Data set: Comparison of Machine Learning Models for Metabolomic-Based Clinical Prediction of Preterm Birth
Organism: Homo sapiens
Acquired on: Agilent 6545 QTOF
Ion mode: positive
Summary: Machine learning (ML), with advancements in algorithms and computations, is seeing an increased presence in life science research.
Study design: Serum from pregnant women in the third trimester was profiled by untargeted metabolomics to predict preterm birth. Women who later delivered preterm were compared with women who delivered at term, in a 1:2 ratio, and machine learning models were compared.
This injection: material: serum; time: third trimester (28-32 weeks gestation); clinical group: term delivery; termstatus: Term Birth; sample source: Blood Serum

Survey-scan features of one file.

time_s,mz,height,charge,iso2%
513,231.136,9.9e2,-,-
513,121.088,4.1e2,-,-
513,69.515,3.6e2,-,-
513,335.218,2.9e2,-,-
513,122.096,6.1e2,-,-
513,82.022,3.4e2,-,-
514,305.208,1.3e3,1,-
514,269.208,7.7e2,-,-
515,90.976,3.4e2,-,-
515,417.281,1.5e3,-,-
515,186.185,5.5e2,-,-
516,437.192,1.4e3,1,-
516,99.003,3.6e2,-,-
516,140.961,2.7e2,-,-
516,92.006,3.0e2,-,-
517,308.126,3.2e2,-,-
517,135.945,4.7e2,-,-
518,347.183,4.9e2,-,-
518,107.966,5.7e2,-,-
519,329.004,4.4e2,-,-
519,261.145,3.6e2,-,-
519,86.517,2.7e2,-,-
519,348.989,1.4e3,-,-
519,306.208,4.7e2,-,-
519,417.223,3.4e2,-,-
520,350.986,1.4e3,-,-
520,289.177,4.7e2,-,-
520,352.984,4.3e2,-,-
520,447.273,3.9e2,-,-
520,239.125,3.4e2,-,-
520,319.187,3.3e2,-,-
520,373.255,5.4e2,-,-
520,98.984,4.1e2,-,-
520,219.898,3.3e2,-,-
521,327.007,4.3e2,-,-
521,69.515,3.4e2,-,-
521,255.195,3.0e2,-,-
521,221.151,1.4e3,-,-
521,549.341,3.6e2,-,-
521,143.959,3.2e2,-,-
522,258.279,4.5e2,-,-
522,345.202,7.3e2,-,-
522,333.202,4.8e2,-,-
522,271.189,3.5e2,-,-
522,82.022,2.8e2,-,-
522,98.961,2.7e2,-,-
522,184.591,4.9e2,-,-
522,351.215,4.6e2,-,-
522,200.106,3.8e2,-,-
522,393.214,3.3e2,-,-
523,361.257,7.6e2,-,-
523,90.976,3.0e2,-,-
523,403.247,5.4e2,-,-
523,343.247,7.6e2,-,-
523,111.020,2.8e2,-,-
524,89.008,8.7e2,-,-
524,293.172,3.8e2,-,-
524,235.166,6.3e2,-,-
524,355.148,5.1e2,-,-
524,89.940,3.1e2,-,-
524,304.299,6.1e2,-,-
524,324.216,5.1e2,-,-
524,664.422,4.0e2,-,-
525,309.159,1.3e3,-,-
525,116.971,2.7e2,-,-
525,97.007,2.6e2,-,-
526,125.986,1.3e3,-,-
526,425.260,4.0e2,-,-
526,527.328,3.3e2,-,-
526,739.479,2.9e2,-,-
527,242.284,3.2e2,-,-
528,295.152,5.9e2,-,-
528,329.229,9.4e2,-,-
528,313.164,6.4e2,-,-
528,369.226,5.0e2,-,-
528,237.146,4.2e2,-,-
528,386.253,9.8e2,-,-
528,407.182,9.3e2,-,-
528,351.215,7.3e2,-,-
528,224.604,4.8e2,-,-
528,221.118,3.2e2,-,-
529,426.299,4.5e2,-,-
529,468.307,3.0e2,-,-
529,319.187,5.6e2,-,-
529,505.316,3.1e2,-,-
529,453.244,7.2e2,-,-
529,357.203,5.5e2,-,-
529,381.234,5.1e2,-,-
529,431.261,3.1e2,-,-
530,163.586,8.5e2,-,-
530,269.172,2.8e2,-,-
530,777.393,4.3e2,-,-
530,331.141,4.0e2,-,-
530,219.897,3.5e2,-,-
531,172.169,1.3e3,-,-
531,339.213,1.1e3,-,-
531,233.587,8.4e2,-,-
531,254.100,5.1e2,-,-
531,181.076,4.7e2,-,-
531,92.503,4.3e2,-,-
531,438.195,3.1e2,-,-
531,160.562,5.0e2,-,-
531,404.218,3.1e2,-,-
531,82.022,2.7e2,-,-
532,112.966,4.4e2,-,-
532,279.193,3.5e2,-,-
532,425.148,3.3e2,-,-
532,98.961,3.2e2,-,-
532,695.453,5.4e2,-,-
532,652.430,2.8e2,-,-
533,105.953,3.7e2,-,-
533,367.171,2.8e2,-,-
533,296.162,1.1e3,-,-
533,651.427,8.5e2,-,-
534,274.180,6.2e2,-,-
534,449.213,3.8e2,-,-
534,267.192,3.8e2,-,-
535,351.176,3.6e2,-,-
535,140.961,3.6e2,-,-
535,247.167,1.0e3,-,-
535,251.198,7.7e2,-,-
535,363.177,7.2e2,-,-
536,276.195,1.1e3,-,-
536,140.068,9.3e2,-,-
536,61.508,3.4e2,-,-
536,608.404,3.3e2,-,-
536,602.445,2.8e2,-,-
536,278.208,1.6e3,-,-
536,281.208,6.3e2,-,-
536,405.224,4.4e2,-,-
536,411.204,3.6e2,-,-
536,271.086,1.5e3,-,-
536,323.146,5.7e2,-,-
536,497.270,5.2e2,-,-
536,285.146,4.2e2,-,-
536,243.090,3.9e2,-,-
536,325.162,3.3e2,-,-
536,238.110,2.9e2,-,-
536,307.223,2.7e2,-,-
537,215.095,4.9e2,-,-
537,333.166,3.5e2,-,-
537,297.110,3.3e2,-,-
537,279.193,3.2e2,-,-
537,607.401,1.2e3,-,-
537,353.192,3.8e2,-,-
538,241.177,1.6e3,-,-
538,380.255,6.1e2,-,-
538,235.166,3.0e2,-,-
538,157.083,7.4e2,-,-
538,209.189,7.3e2,-,-
538,602.445,3.1e2,-,-
538,98.961,3.0e2,-,-
538,303.192,2.9e2,-,-
539,395.229,7.9e2,-,-
539,261.145,3.5e2,-,-
539,191.179,3.4e2,-,-
539,520.321,3.3e2,-,-
540,234.148,6.8e2,-,-
540,514.315,3.5e2,-,-
540,330.336,5.4e2,-,-
540,460.268,7.9e2,-,-
540,111.020,3.2e2,-,-
540,116.971,2.7e2,-,-
541,563.375,1.5e3,-,-
541,253.631,7.0e2,-,-
541,285.203,3.8e2,-,-
541,296.293,3.3e2,-,-
541,187.586,1.1e3,-,-
541,323.158,5.4e2,-,-
541,339.153,3.3e2,-,-
541,121.966,2.8e2,-,-
541,295.189,1.3e3,-,-
541,490.290,8.4e2,-,-
541,321.202,2.7e2,-,-
542,255.193,3.3e2,-,-
542,564.378,4.4e2,-,-
542,271.129,3.1e2,-,-
542,473.816,2.7e2,-,-
543,297.239,4.2e2,-,-
543,186.185,4.0e2,-,-
543,239.162,4.1e2,-,-
544,176.143,1.2e3,-,-
544,558.419,3.4e2,-,-
544,498.308,4.3e2,-,-
544,473.817,3.2e2,-,-
545,476.294,6.6e2,2,-
545,619.401,4.0e2,-,-
545,296.294,2.9e2,-,-
545,473.145,2.7e2,-,-
545,122.096,6.8e2,-,-
546,190.159,9.8e2,-,-
546,547.344,4.3e2,-,-
546,89.940,3.3e2,-,-
546,251.163,5.2e2,-,-
547,405.223,7.9e2,-,-
547,514.393,3.9e2,-,-
547,99.003,3.8e2,-,-
547,238.170,2.8e2,-,-
547,90.976,2.8e2,-,-
547,274.180,6.7e2,-,-
547,275.161,4.0e2,-,-
547,135.945,3.3e2,-,-
547,335.218,4.1e2,-,-
547,111.020,3.3e2,-,-
548,307.223,5.5e2,-,-
548,219.898,3.0e2,-,-
548,198.601,8.2e2,-,-
548,292.190,3.8e2,-,-
548,61.509,3.3e2,-,-
548,454.281,8.5e2,2,-
548,451.803,4.0e2,-,-
548,279.193,4.0e2,-,-
548,220.134,3.8e2,-,-
549,293.208,2.9e2,-,-
549,494.323,4.6e2,-,-
549,329.208,4.4e2,-,-
549,82.022,2.9e2,-,-
550,540.305,3.9e2,-,-
550,518.323,8.7e2,-,-
550,432.770,4.9e2,-,-
550,278.639,4.6e2,-,-
550,429.791,4.4e2,-,-
550,425.213,5.8e2,-,-
551,470.368,3.7e2,-,-
551,311.145,2.8e2,-,-
551,432.268,9.7e2,-,-
552,337.234,7.7e2,-,-
552,235.166,4.5e2,-,-
552,407.778,3.3e2,-,-
553,365.171,1.4e3,1,-
553,542.323,7.4e2,-,-
553,410.757,5.2e2,-,-
553,462.304,4.0e2,-,-
553,483.225,3.7e2,-,-
553,324.141,3.6e2,-,-
553,489.242,3.1e2,-,-
553,242.117,1.3e3,-,-
553,445.278,1.1e3,1,-
553,290.638,3.5e2,-,-
554,427.268,4.7e2,-,-
554,476.326,4.6e2,-,-
554,319.187,3.7e2,-,-
554,89.939,3.0e2,-,-
555,135.945,3.4e2,-,-
555,511.287,3.0e2,-,-
555,722.464,2.9e2,-,-
555,278.175,4.1e2,-,-
555,410.256,1.1e3,-,-
556,397.254,3.9e2,-,-
556,439.229,8.3e2,-,-
556,121.967,2.7e2,-,-
557,227.201,1.5e3,-,-
557,186.185,4.5e2,-,-
557,61.508,3.1e2,-,-
557,330.227,4.6e2,-,-
558,295.190,9.8e2,-,-
558,351.157,8.4e2,-,-
558,325.197,6.8e2,-,-
558,753.495,5.3e2,-,-
558,313.200,3.5e2,-,-
558,305.208,8.7e2,-,-
558,571.355,3.9e2,-,-
559,388.242,9.6e2,-,-
559,279.098,6.6e2,-,-
559,549.843,3.5e2,-,-
559,235.166,3.0e2,-,-
560,679.458,1.2e3,-,-
560,388.744,4.0e2,-,-
560,219.898,3.3e2,-,-
560,431.297,1.3e3,-,-
560,121.966,3.0e2,-,-
561,266.639,8.7e2,2,-
561,710.472,4.1e2,-,-
561,516.305,1.0e3,1,-
561,680.462,4.8e2,-,-
561,92.503,4.2e2,-,-
562,261.182,3.0e2,-,-
562,366.229,3.7e2,-,-
562,365.171,1.2e3,-,-
562,549.341,5.2e2,-,-
562,111.020,3.7e2,-,-
563,709.469,1.1e3,-,-
563,383.166,6.0e2,-,-
563,438.195,4.4e2,-,-
563,91.007,9.3e2,-,-
564,527.830,3.9e2,-,-
564,353.229,4.2e2,-,-
564,511.286,3.3e2,-,-
565,92.006,2.9e2,-,-
565,170.096,3.5e2,-,-
565,502.838,4.5e2,-,-
565,116.971,3.7e2,-,-
566,439.229,8.9e2,-,-
566,527.328,7.3e2,-,-
566,291.156,5.8e2,-,-
566,227.101,3.9e2,-,-
566,660.487,3.5e2,-,-
566,279.193,3.3e2,-,-
566,393.122,7.2e2,-,-
566,401.174,4.3e2,-,-
566,298.177,1.6e3,1,-
566,366.164,1.5e3,1,-
566,378.158,8.5e2,-,-
566,228.101,5.6e2,-,-
566,315.681,4.5e2,-,-
566,231.174,4.1e2,-,-
567,329.207,1.5e3,1,-
567,259.168,1.4e3,-,-
567,336.195,8.9e2,-,-
567,217.158,7.4e2,-,-
567,551.383,6.3e2,-,-
567,234.185,5.1e2,-,-
567,573.365,5.0e2,-,-
567,325.176,3.9e2,-,-
567,395.147,2.9e2,-,-
567,335.217,2.9e2,-,-
567,665.443,1.5e3,1,-
567,178.088,1.2e3,-,-
567,505.315,9.4e2,-,-
567,360.147,8.8e2,-,-
567,220.133,9.2e2,-,-
568,367.208,6.2e2,-,-
568,305.208,9.6e2,-,-
569,332.330,6.3e2,-,-
569,505.817,4.9e2,-,-
569,372.346,3.8e2,-,-
569,333.166,3.7e2,-,-
569,61.508,2.9e2,-,-
569,481.325,3.4e2,-,-
570,142.976,4.1e2,-,-
570,336.165,3.1e2,-,-
570,92.006,2.9e2,-,-
570,90.976,2.6e2,-,-
571,277.177,3.5e2,-,-
571,249.182,1.4e3,-,-
571,332.138,8.1e2,-,-
571,215.582,4.4e2,-,-
571,317.171,6.0e2,-,-
571,319.224,6.0e2,-,-
571,310.156,4.5e2,-,-
571,68.993,3.4e2,-,-
572,483.804,7.3e2,-,-
572,350.127,3.5e2,-,-
572,341.207,8.0e2,-,-
573,483.302,1.2e3,-,-
573,280.150,6.6e2,-,-
573,480.825,5.8e2,-,-
573,616.461,3.3e2,-,-
574,482.323,5.5e2,-,-
574,200.201,4.7e2,-,-
574,357.278,4.0e2,-,-
574,461.289,1.5e3,-,-
574,61.508,3.5e2,-,-
574,209.153,3.5e2,-,-
574,68.993,3.2e2,-,-
575,92.503,4.2e2,-,-
575,566.320,3.7e2,-,-
575,116.971,3.4e2,-,-
575,458.812,6.6e2,2,-
575,291.646,5.6e2,-,-
575,544.338,1.1e3,-,-
576,461.791,8.6e2,-,-
577,347.161,1.1e3,-,-
577,284.331,8.1e2,-,-
577,377.192,6.4e2,-,-
577,383.166,5.0e2,-,-
577,311.145,3.2e2,-,-
577,622.388,2.7e2,-,-
577,481.276,5.2e2,-,-
577,247.167,3.9e2,-,-
577,414.327,2.9e2,-,-
578,347.180,3.8e2,-,-
578,92.006,3.5e2,-,-
578,285.101,5.8e2,-,-
578,677.443,2.8e2,-,-
579,363.177,4.5e2,-,-
579,605.386,4.1e2,-,-
579,123.044,3.8e2,-,-
579,453.244,1.3e3,1,-
579,179.106,8.9e2,-,-
579,258.624,6.0e2,-,-
579,572.435,4.3e2,-,-
579,335.218,4.1e2,-,-
579,111.020,2.7e2,-,-
579,291.231,1.3e3,-,-
579,500.273,6.9e2,-,-
580,436.799,6.6e2,-,-
580,235.168,3.8e2,-,-
580,600.376,4.5e2,2,-
580,270.623,4.0e2,-,-
581,439.276,1.5e3,2,-
581,502.292,1.2e3,1,-
581,347.218,7.8e2,-,-
581,524.273,4.1e2,-,-
581,578.363,6.1e2,-,-
581,271.137,3.5e2,-,-
581,293.150,3.6e2,-,-
582,575.885,2.7e2,-,-
582,578.864,3.8e2,-,-
582,303.646,2.9e2,-,-
